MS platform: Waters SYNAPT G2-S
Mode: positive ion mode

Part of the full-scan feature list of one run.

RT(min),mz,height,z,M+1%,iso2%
3.21,325.158,5.3e2,-,-,-
3.27,119.049,2.0e3,-,-,-
3.27,195.101,1.7e3,-,-,-
3.27,232.058,1.5e3,-,-,-
3.27,150.092,1.5e3,-,-,-
3.27,243.120,1.0e3,-,-,-
3.27,353.119,9.8e2,-,-,-
3.27,301.106,9.3e2,-,-,-
3.27,317.099,4.3e2,-,-,-
3.35,146.060,1.9e3,-,-,-
3.35,273.166,1.5e3,-,-,-
3.35,374.252,1.3e3,-,-,-
3.35,253.104,1.3e3,-,-,-
3.35,195.065,1.2e3,-,-,-
3.35,132.081,9.5e2,-,-,-
3.35,173.132,9.1e2,-,-,-
3.35,293.133,9.0e2,-,-,-
3.35,371.129,8.5e2,-,-,-
3.35,159.081,5.5e2,-,-,-
3.35,155.106,5.2e2,-,-,-
3.35,247.106,4.7e2,-,-,-
3.35,319.116,4.4e2,-,-,-
3.41,327.105,2.0e3,-,-,-
3.41,229.141,1.7e3,-,-,-
3.41,231.100,1.5e3,-,-,-
3.41,471.181,1.1e3,-,-,-
3.41,297.167,1.1e3,-,-,-
3.41,217.103,5.3e2,-,-,-
3.41,401.121,4.0e2,-,-,-
3.41,280.094,3.6e2,-,-,-
3.41,184.885,3.5e2,-,-,-
3.47,137.096,2.0e3,-,-,-
3.47,311.095,1.9e3,-,-,-
3.47,250.111,1.6e3,-,-,-
3.47,203.107,1.5e3,-,-,-
3.47,141.959,1.5e3,-,-,-
3.47,279.158,1.1e3,-,-,-
3.47,291.120,1.1e3,-,-,-
3.47,408.134,6.6e2,-,-,-
3.47,109.101,6.0e2,-,-,-
3.47,101.941,3.3e2,-,-,-
3.55,243.063,1.7e3,-,-,-
3.55,381.115,1.4e3,-,-,-
3.55,489.134,4.1e2,-,-,-
3.55,257.080,3.5e2,-,-,-
3.55,313.101,3.4e2,-,-,-
3.60,231.061,1.4e3,-,-,-
3.60,136.931,9.5e2,-,-,-
3.60,225.123,8.3e2,-,-,-
3.60,369.113,5.6e2,-,-,-
3.68,450.176,8.4e2,-,-,-
3.74,175.075,1.5e3,-,-,-
3.74,305.134,1.4e3,-,-,-
3.74,227.070,6.1e2,-,-,-
3.74,163.112,6.0e2,-,-,-
3.74,177.032,5.1e2,-,-,-
3.74,110.976,4.9e2,-,-,-
3.74,307.152,4.9e2,-,-,-
3.74,447.127,4.5e2,-,-,-
3.74,261.077,3.6e2,-,-,-
3.74,102.013,3.3e2,-,-,-
3.74,152.985,3.0e2,-,-,-
3.74,465.131,2.9e2,-,-,-
3.82,401.140,1.7e3,-,-,-
3.88,387.161,2.0e3,-,-,-
3.88,113.986,1.8e3,-,-,-
3.88,183.101,1.0e3,-,-,-
3.88,191.940,1.0e3,-,-,-
3.88,246.115,3.1e2,-,-,-
3.94,189.091,2.1e3,-,-,-
3.94,443.153,1.8e3,-,-,-
3.94,423.126,1.4e3,-,-,-
3.94,217.087,1.3e3,-,-,-
3.94,421.112,1.0e3,-,-,-
3.94,153.069,8.1e2,-,-,-
3.94,410.147,7.2e2,-,-,-
3.94,207.110,5.1e2,-,-,-
3.94,109.065,4.7e2,-,-,-
4.01,273.076,1.2e3,-,-,-
4.01,247.093,7.9e2,-,-,-
4.01,209.938,6.9e2,-,-,-
4.01,169.087,4.5e2,-,-,-
4.01,145.930,3.4e2,-,-,-
4.01,157.102,2.8e2,-,-,-
4.01,288.100,2.8e2,-,-,-
4.07,311.146,2.0e3,-,-,-
4.07,421.146,1.9e3,-,-,-
4.07,105.034,7.5e2,-,-,-
4.07,201.956,6.6e2,-,-,-
4.07,237.935,4.7e2,-,-,-
4.07,116.975,4.1e2,-,-,-
4.15,469.202,1.3e3,-,-,-
4.15,489.191,1.2e3,-,-,-
4.15,256.096,8.4e2,-,-,-
4.21,257.135,2.0e3,-,-,-
4.21,161.060,1.9e3,-,-,-
4.21,431.132,1.6e3,-,-,-
4.21,171.100,6.5e2,-,-,-
4.21,156.042,4.8e2,-,-,-
4.21,220.113,3.3e2,-,-,-
4.29,268.095,6.2e2,-,-,-
4.29,221.153,3.9e2,-,-,-
4.29,309.135,3.7e2,-,-,-
4.35,185.116,2.0e3,-,-,-
4.35,167.106,1.7e3,-,-,-
4.35,221.115,1.6e3,-,-,-
4.35,215.127,1.0e3,-,-,-
4.35,477.137,7.3e2,-,-,-
4.35,455.186,6.9e2,-,-,-
4.40,103.054,1.6e3,-,-,-
4.40,149.096,1.6e3,-,-,-
4.40,183.116,9.4e2,-,-,-
4.40,237.110,8.8e2,-,-,-
4.40,138.055,7.8e2,-,-,-
4.40,414.267,6.3e2,-,-,-
4.40,161.133,5.5e2,-,-,-
4.40,355.173,5.1e2,-,-,-
4.40,185.132,4.5e2,-,-,-
4.40,167.086,3.8e2,-,-,-
4.40,339.175,2.0e2,-,-,-
4.48,209.115,1.8e3,-,-,-
4.48,431.122,1.8e3,-,-,-
4.48,247.133,1.8e3,-,-,-
4.48,311.127,1.7e3,-,-,-
4.48,275.127,1.6e3,-,-,-
4.48,226.143,1.6e3,-,-,-
4.48,201.127,5.6e2,-,-,-
4.48,187.111,4.9e2,-,-,-
4.48,193.131,4.4e2,-,-,-
4.54,177.128,1.8e3,-,-,-
4.54,301.161,1.4e3,-,-,-
4.54,461.106,1.1e3,-,-,-
4.54,147.117,1.0e3,-,-,-
4.54,275.122,1.0e3,-,-,-
4.54,219.101,8.4e2,-,-,-
4.54,195.088,5.9e2,-,-,-
4.54,289.103,4.5e2,-,-,-
4.54,261.111,4.2e2,-,-,-
4.54,271.093,2.6e2,-,-,-
4.62,191.071,1.3e3,-,-,-
4.62,137.060,1.2e3,-,-,-
4.62,130.966,1.1e3,-,-,-
4.62,233.153,1.1e3,-,-,-
4.62,273.110,8.1e2,-,-,-
4.62,209.928,6.1e2,-,-,-
4.62,286.919,3.8e2,-,-,-
4.68,253.195,2.0e3,-,-,-
4.68,450.174,1.2e3,-,-,-
4.68,235.132,8.6e2,-,-,-
4.68,179.917,4.7e2,-,-,-
4.68,103.956,3.4e2,-,-,-
4.68,187.148,2.6e2,-,-,-
4.76,191.143,9.7e2,-,-,-
4.76,229.122,8.6e2,-,-,-
4.76,250.899,8.1e2,-,-,-
4.76,157.101,6.3e2,-,-,-
4.76,280.096,4.8e2,-,-,-
4.76,171.116,3.7e2,-,-,-
4.76,215.106,2.7e2,-,-,-
4.76,152.062,2.7e2,-,-,-
4.81,329.214,1.4e3,-,-,-
4.81,151.922,1.3e3,-,-,-
4.81,229.140,9.8e2,-,-,-
4.81,142.966,9.7e2,-,-,-
4.81,281.171,7.4e2,-,-,-
4.81,184.885,4.4e2,-,-,-
4.81,194.929,3.5e2,-,-,-
4.81,249.112,3.1e2,-,-,-
4.81,246.893,2.2e2,-,-,-
4.81,219.104,2.0e2,-,-,-
4.81,219.065,1.9e2,-,-,-
4.87,167.070,2.1e3,-,-,-
4.87,229.085,1.8e3,-,-,-
4.87,121.065,1.7e3,-,-,-
4.87,144.992,7.9e2,-,-,-
4.87,131.950,6.4e2,-,-,-
4.87,171.149,6.2e2,-,-,-
4.87,307.861,4.3e2,-,-,-
4.87,279.864,3.6e2,-,-,-
4.87,265.117,2.5e2,-,-,-
4.95,373.145,1.3e3,-,-,-
4.95,208.944,1.1e3,-,-,-
4.95,112.956,1.1e3,-,-,-
4.95,167.917,9.1e2,-,-,-
4.95,411.156,5.9e2,-,-,-
4.95,411.166,3.8e2,-,-,-
4.95,270.905,3.3e2,-,-,-
4.95,120.080,2.5e2,-,-,-
5.01,151.111,6.9e2,-,-,-
5.01,214.917,5.8e2,-,-,-
5.01,429.113,4.0e2,-,-,-
5.01,247.892,3.9e2,-,-,-
5.01,487.231,2.1e2,-,-,-
5.09,180.102,1.9e3,-,-,-
5.09,247.132,1.4e3,-,-,-
5.09,191.106,1.4e3,-,-,-
5.09,305.185,1.3e3,-,-,-
5.09,149.097,1.1e3,-,-,-
5.09,311.085,5.3e2,-,-,-
5.09,123.080,5.2e2,-,-,-
